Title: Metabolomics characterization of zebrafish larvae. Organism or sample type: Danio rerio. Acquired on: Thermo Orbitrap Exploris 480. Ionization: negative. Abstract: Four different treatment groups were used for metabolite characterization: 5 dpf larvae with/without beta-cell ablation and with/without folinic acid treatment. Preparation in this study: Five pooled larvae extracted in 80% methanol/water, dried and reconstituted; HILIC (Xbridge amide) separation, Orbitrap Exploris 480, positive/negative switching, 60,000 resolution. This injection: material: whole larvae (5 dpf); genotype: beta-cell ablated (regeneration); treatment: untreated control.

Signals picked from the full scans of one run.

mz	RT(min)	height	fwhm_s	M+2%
788.523	5.81	7.3e4	14	-
282.252	5.81	6.8e4	7	-
91.031	5.82	6.4e4	3	-
114.031	5.87	7.0e4	5	-
265.100	5.89	9.6e4	20	-
116.929	5.93	4.4e5	3	-
106.041	5.93	1.3e5	19	-
103.015	5.93	9.5e4	14	-
289.037	5.93	7.8e4	4	-
214.996	5.95	1.3e5	31	-
79.030	5.96	4.6e5	15	-
140.010	5.96	6.4e4	15	-
172.958	5.97	3.7e5	3	-
236.043	5.97	2.4e5	13	-
114.031	5.97	1.5e5	14	-
194.906	5.97	1.1e5	3	-
873.576	5.97	1.0e5	37	-
746.513	5.97	9.3e4	36	-
97.004	5.97	9.1e4	18	-
782.582	5.97	8.3e4	12	-
218.963	5.97	7.4e4	3	-
193.013	5.97	7.3e4	16	-
764.514	5.97	7.3e4	37	-
202.066	5.97	6.7e4	12	-
840.530	5.97	6.5e4	16	-
870.577	5.97	5.6e4	8	-
104.025	5.99	2.2e5	14	-
876.576	6.01	7.1e4	20	-
849.568	6.03	1.4e5	32	-
103.015	6.03	8.5e4	3	-
248.060	6.04	8.7e4	38	-
850.560	6.06	5.5e5	19	22
99.009	6.06	2.5e5	10	-
763.511	6.06	2.4e5	41	-
720.497	6.06	6.3e4	27	-
243.062	6.09	4.4e5	3	-
172.958	6.09	4.3e5	3	-
265.075	6.09	2.9e5	45	-
237.076	6.09	2.8e5	3	-
254.991	6.09	2.6e5	7	-
220.084	6.09	1.9e5	3	-
232.925	6.09	1.9e5	3	-
304.067	6.09	1.6e5	3	-
196.994	6.09	1.6e5	3	-
144.049	6.09	1.5e5	3	-
272.056	6.09	1.4e5	3	-
865.579	6.09	1.3e5	31	-
279.039	6.09	1.2e5	3	-
235.060	6.09	1.2e5	5	-
256.988	6.09	1.1e5	3	-
189.041	6.09	1.1e5	3	-
297.244	6.09	9.4e4	16	-
201.027	6.09	8.7e4	3	-
313.239	6.09	7.8e4	15	-
370.869	6.09	7.2e4	5	-
192.052	6.09	7.0e4	4	-
158.034	6.09	7.0e4	15	-
243.124	6.09	6.1e4	10	-
287.036	6.09	5.9e4	20	-
327.218	6.09	5.5e4	10	-
251.059	6.10	3.5e5	31	-
222.100	6.10	1.6e5	14	-
109.986	6.10	1.3e5	54	-
225.024	6.10	1.0e5	14	-
182.997	6.10	8.9e4	6	-
171.027	6.10	5.9e4	12	-
126.965	6.11	4.7e5	18	-
112.986	6.11	3.8e5	33	-
202.091	6.11	6.0e4	12	-
274.112	6.12	2.4e5	9	-
253.012	6.12	2.4e5	16	-
762.508	6.13	5.2e5	41	-
116.929	6.13	4.1e5	12	-
271.023	6.13	1.3e5	12	-
231.087	6.13	9.4e4	6	-
223.002	6.13	9.3e4	13	-
255.009	6.13	8.3e4	11	-
266.015	6.13	6.6e4	10	-
224.056	6.13	6.1e4	4	-
173.004	6.13	5.5e4	15	-
280.031	6.13	5.3e4	15	-
238.996	6.14	3.5e5	17	36
99.009	6.14	2.6e5	30	-
139.985	6.14	2.4e5	8	-
176.039	6.14	1.2e5	14	-
741.902	6.14	8.1e4	4	-
140.986	6.15	3.1e5	88	-
210.044	6.15	1.7e5	5	-
246.992	6.17	3.5e5	4	-
229.156	6.17	3.5e5	14	-
229.108	6.17	1.4e5	7	-
359.125	6.17	9.8e4	4	-
158.082	6.17	9.6e4	5	-
237.044	6.17	9.3e4	4	-
209.104	6.17	8.3e4	3	-
231.124	6.17	6.2e4	3	-
168.060	6.18	5.2e5	5	-
264.107	6.18	5.0e5	4	-
296.100	6.18	4.9e5	4	-
205.035	6.18	4.5e5	7	-
537.234	6.18	3.0e5	3	-
281.099	6.18	2.7e5	4	-
864.575	6.18	2.3e5	34	-
539.250	6.18	1.9e5	4	-
266.104	6.18	1.7e5	3	-
212.050	6.18	1.6e5	5	-
201.088	6.18	1.4e5	5	-
481.246	6.18	1.3e5	12	-
241.999	6.18	1.3e5	3	-
482.254	6.18	1.3e5	12	-
211.109	6.18	8.9e4	4	-
381.152	6.18	8.3e4	3	-
100.934	6.18	8.2e4	14	-
271.082	6.18	8.1e4	5	-
322.077	6.18	8.0e4	3	-
263.104	6.18	7.7e4	4	-
333.634	6.18	7.6e4	3	-
141.020	6.18	7.5e4	7	-
404.120	6.18	6.1e4	3	-
874.579	6.18	5.8e4	29	-
436.147	6.18	5.8e4	4	-
217.108	6.18	5.6e4	9	-
326.074	6.19	5.4e5	3	-
226.124	6.19	3.8e5	3	-
88.040	6.19	2.8e5	3	-
353.162	6.19	2.7e5	3	-
215.997	6.19	2.6e5	4	-
244.100	6.19	2.3e5	4	-
221.067	6.19	2.2e5	5	-
219.101	6.19	2.2e5	3	-
446.238	6.19	2.1e5	3	-
457.268	6.19	2.1e5	3	-
146.082	6.19	2.0e5	3	-
328.056	6.19	1.9e5	4	-
404.138	6.19	1.5e5	5	-
230.135	6.19	1.4e5	3	-
260.096	6.19	1.3e5	6	-
316.121	6.19	1.1e5	3	-
300.039	6.19	1.1e5	5	-
364.118	6.19	1.0e5	3	-
328.151	6.19	1.0e5	5	-
445.200	6.19	1.0e5	3	-
92.048	6.19	9.8e4	3	-
321.109	6.19	9.1e4	3	-
410.131	6.19	8.8e4	3	-
414.138	6.19	7.7e4	6	-
153.099	6.19	7.6e4	3	-
149.046	6.19	6.5e4	9	-
217.072	6.19	6.5e4	5	-
480.239	6.19	6.2e4	10	-
180.067	6.19	5.7e4	16	-
332.096	6.19	5.3e4	4	-
212.023	6.20	3.9e5	4	-
341.037	6.20	3.5e5	3	-
295.140	6.20	2.2e5	4	-
385.572	6.20	2.2e5	4	-
284.125	6.20	2.1e5	4	-
251.114	6.20	2.1e5	3	-
242.187	6.20	1.7e5	9	-
362.084	6.20	1.7e5	5	-
236.035	6.20	1.6e5	3	-
276.091	6.20	1.3e5	4	-
180.082	6.20	1.3e5	8	-
225.121	6.20	6.7e4	3	-
215.002	6.20	5.3e4	4	-
352.053	6.20	5.3e4	3	-
565.200	6.21	4.8e5	3	-
119.035	6.21	4.7e5	7	-
126.965	6.21	4.4e5	16	-
152.996	6.21	3.5e5	5	-
287.125	6.21	3.4e5	4	-
446.014	6.21	3.1e5	5	-
167.079	6.21	2.8e5	4	-
216.999	6.21	2.6e5	4	-
154.044	6.21	2.5e5	5	-
207.087	6.21	2.4e5	4	-
174.077	6.21	2.2e5	4	-
379.172	6.21	1.9e5	3	-
575.227	6.21	1.8e5	3	-
289.002	6.21	1.8e5	4	-
156.006	6.21	1.8e5	4	-
342.060	6.21	1.7e5	5	-
316.043	6.21	1.5e5	3	-
305.018	6.21	1.2e5	4	-
215.056	6.21	1.1e5	5	-
77.015	6.21	1.1e5	5	-
231.099	6.21	1.1e5	3	-
385.070	6.21	1.1e5	4	-
314.057	6.21	1.1e5	3	-
159.041	6.21	1.0e5	4	-
414.076	6.21	1.0e5	3	-
176.056	6.21	9.8e4	5	-
170.991	6.21	9.6e4	3	-
237.055	6.21	9.0e4	4	-
288.098	6.21	8.3e4	4	-
196.028	6.21	8.1e4	4	-
322.060	6.21	7.8e4	4	-
302.997	6.21	7.6e4	3	-
147.066	6.21	7.5e4	6	-
414.166	6.21	6.8e4	4	-
423.125	6.21	6.2e4	3	-
493.146	6.21	5.6e4	4	-
693.185	6.22	5.6e5	3	-
145.014	6.22	5.1e5	4	-
369.178	6.22	4.1e5	4	-
328.045	6.22	3.6e5	4	-
168.981	6.22	3.5e5	4	-
403.162	6.22	3.0e5	5	-
163.061	6.22	2.8e5	5	-
137.036	6.22	2.8e5	3	-
147.030	6.22	2.7e5	5	-
191.020	6.22	2.6e5	9	-
169.081	6.22	2.5e5	5	-
198.034	6.22	2.5e5	5	-
290.034	6.22	2.5e5	3	-
278.070	6.22	2.4e5	7	-
538.116	6.22	2.2e5	3	-
216.018	6.22	2.0e5	4	-
282.084	6.22	1.8e5	5	-
187.073	6.22	1.8e5	5	-
154.966	6.22	1.8e5	4	-
214.029	6.22	1.6e5	5	-
627.375	6.22	1.4e5	5	-
144.006	6.22	1.3e5	3	-
301.057	6.22	1.1e5	5	-
185.082	6.22	8.5e4	9	-
144.067	6.22	8.4e4	4	-
86.523	6.22	8.1e4	3	-
340.144	6.22	7.3e4	3	-
143.035	6.22	7.2e4	14	-
154.062	6.22	6.8e4	9	-
144.923	6.22	6.7e4	12	-
161.009	6.22	6.6e4	6	-
319.101	6.22	6.3e4	5	-
159.066	6.22	6.2e4	5	-
177.040	6.22	6.0e4	7	-
532.125	6.22	5.8e4	4	-
85.030	6.23	4.1e5	9	-
529.128	6.23	3.6e5	3	-
102.020	6.23	3.4e5	5	-
116.035	6.23	3.3e5	5	-
387.053	6.23	3.2e5	3	-
75.009	6.23	3.2e5	5	-
538.202	6.23	2.9e5	3	-
165.005	6.23	2.5e5	5	-
96.020	6.23	2.5e5	5	-
365.071	6.23	2.3e5	3	-
211.001	6.23	1.9e5	3	-
159.030	6.23	1.6e5	5	-
370.120	6.23	1.6e5	5	-
142.051	6.23	1.6e5	4	-
153.086	6.23	1.5e5	4	-
455.131	6.23	1.5e5	5	-
340.224	6.23	1.5e5	5	-
130.051	6.23	1.4e5	4	-
551.111	6.23	1.3e5	3	-
702.259	6.23	1.2e5	3	-
171.041	6.23	1.1e5	4	-
625.359	6.23	1.0e5	8	-
293.081	6.23	9.1e4	5	-
150.971	6.23	7.1e4	3	-
144.030	6.23	6.8e4	7	-
267.074	6.23	6.7e4	4	-
169.014	6.23	6.5e4	7	-
550.116	6.23	6.4e4	3	-
264.077	6.23	6.3e4	3	-
121.046	6.23	6.1e4	5	-
264.035	6.23	6.0e4	3	-
444.066	6.23	5.7e4	3	-
175.061	6.23	5.4e4	6	-
215.104	6.24	3.8e5	5	-
217.083	6.24	3.3e5	5	-
171.030	6.24	3.0e5	5	-
179.056	6.24	2.5e5	5	-
96.970	6.24	2.5e5	15	-
134.036	6.24	1.7e5	6	-
209.013	6.24	1.6e5	7	-
544.128	6.24	1.6e5	3	-
316.069	6.24	1.5e5	5	-
250.019	6.24	1.2e5	3	-
225.088	6.24	1.1e5	4	-
391.139	6.24	1.1e5	4	-
163.025	6.24	1.0e5	7	-
189.040	6.24	1.0e5	6	-
588.143	6.24	9.7e4	5	-
414.236	6.24	9.3e4	3	-
74.025	6.24	9.0e4	5	-
242.078	6.24	8.8e4	6	-
494.254	6.24	7.1e4	10	-
320.099	6.24	6.6e4	7	-
314.209	6.24	6.1e4	5	-
180.981	6.24	6.0e4	3	-
134.008	6.24	5.7e4	9	-
106.986	6.24	5.5e4	18	-
111.009	6.26	3.2e5	7	-
95.025	6.26	3.2e5	85	-
178.026	6.26	2.5e5	6	-
104.025	6.26	2.4e5	14	-
167.061	6.26	1.9e5	3	-
300.193	6.26	1.8e5	4	-
194.049	6.26	1.6e5	4	-
199.073	6.26	1.1e5	4	-
196.073	6.26	8.8e4	4	-
192.052	6.26	8.7e4	5	-
166.013	6.26	8.0e4	4	-
506.262	6.26	6.0e4	3	-
236.060	6.26	5.8e4	3	-
259.013	6.27	5.3e5	9	-
261.029	6.27	3.0e5	4	-
250.058	6.27	1.6e5	5	-
247.112	6.27	1.5e5	3	-
221.093	6.27	1.4e5	3	-
119.026	6.27	1.3e5	3	-
318.061	6.27	1.1e5	4	-
748.929	6.27	1.1e5	3	-
326.054	6.27	1.1e5	3	-
762.944	6.27	1.0e5	3	-
350.110	6.27	7.6e4	5	-
327.072	6.27	7.4e4	3	-
302.212	6.27	6.8e4	5	-
776.958	6.27	6.3e4	3	-
151.056	6.27	6.2e4	3	-
202.091	6.27	6.1e4	9	-
343.123	6.28	4.5e5	4	-
199.038	6.28	3.4e5	5	-
317.126	6.28	2.4e5	3	-
251.104	6.28	1.6e5	4	-
279.135	6.28	1.6e5	4	-
474.236	6.28	1.2e5	3	-
734.913	6.28	1.1e5	3	-
330.204	6.28	1.1e5	4	-
245.971	6.28	1.0e5	3	-
266.115	6.28	9.5e4	3	-
342.120	6.28	8.1e4	4	-
255.020	6.28	7.3e4	5	-
775.952	6.28	7.2e4	3	-
174.947	6.28	6.4e4	11	-
185.003	6.28	6.2e4	4	-
265.138	6.28	6.0e4	6	-
788.523	6.28	5.7e4	8	-
338.073	6.28	5.7e4	3	-
770.942	6.28	5.3e4	5	-
385.246	6.29	2.2e5	3	-
180.053	6.29	2.0e5	12	-
108.029	6.29	1.3e5	7	-
316.188	6.29	1.0e5	5	-
160.043	6.29	9.6e4	5	-
286.177	6.29	8.6e4	5	-
394.103	6.29	8.5e4	3	-
227.168	6.29	7.2e4	3	-
373.078	6.30	5.1e5	16	-
720.897	6.30	5.0e5	5	-
242.034	6.30	4.4e5	5	-
405.104	6.30	4.3e5	16	-
227.961	6.30	3.1e5	5	-
215.140	6.30	2.4e5	3	-
272.057	6.30	2.0e5	4	-
134.049	6.30	1.6e5	5	-
195.061	6.30	1.4e5	5	-
320.062	6.30	1.3e5	5	-
121.026	6.30	1.3e5	10	-
257.078	6.30	1.2e5	3	-
177.050	6.30	1.1e5	5	-
292.130	6.30	8.8e4	3	-
482.756	6.30	7.6e4	13	-
88.004	6.31	3.2e5	4	-
728.895	6.31	1.7e5	5	-
388.091	6.31	9.8e4	7	-
432.117	6.31	5.6e4	5	-
200.023	6.31	5.5e4	3	-
272.162	6.32	4.3e5	5	-
210.104	6.32	1.2e5	3	-
308.138	6.32	1.1e5	3	-
304.034	6.32	9.8e4	10	-
229.083	6.32	9.0e4	6	-
256.109	6.32	7.2e4	3	-
253.110	6.32	6.5e4	3	-
247.094	6.33	3.4e5	6	-
287.052	6.33	1.6e5	5	-
290.115	6.33	6.4e4	5	-
134.895	6.35	4.3e5	20	-
103.022	6.35	4.1e5	7	-
116.929	6.35	3.8e5	7	-
124.002	6.35	1.7e5	58	-
136.892	6.35	1.5e5	15	-
73.030	6.35	6.0e4	14	-
387.134	6.36	2.5e5	6	-
189.020	6.36	1.9e5	11	-
339.075	6.36	1.5e5	15	-
206.094	6.36	1.2e5	10	-
527.144	6.36	1.1e5	10	-
344.040	6.36	9.4e4	11	-
401.183	6.36	8.9e4	4	-
737.899	6.36	5.6e4	5	-
441.080	6.37	4.1e5	10	33
129.019	6.37	3.0e5	10	-
252.074	6.37	2.6e5	10	-
887.450	6.37	1.2e5	11	-
178.991	6.37	8.8e4	10	-
75.036	6.37	7.6e4	11	-
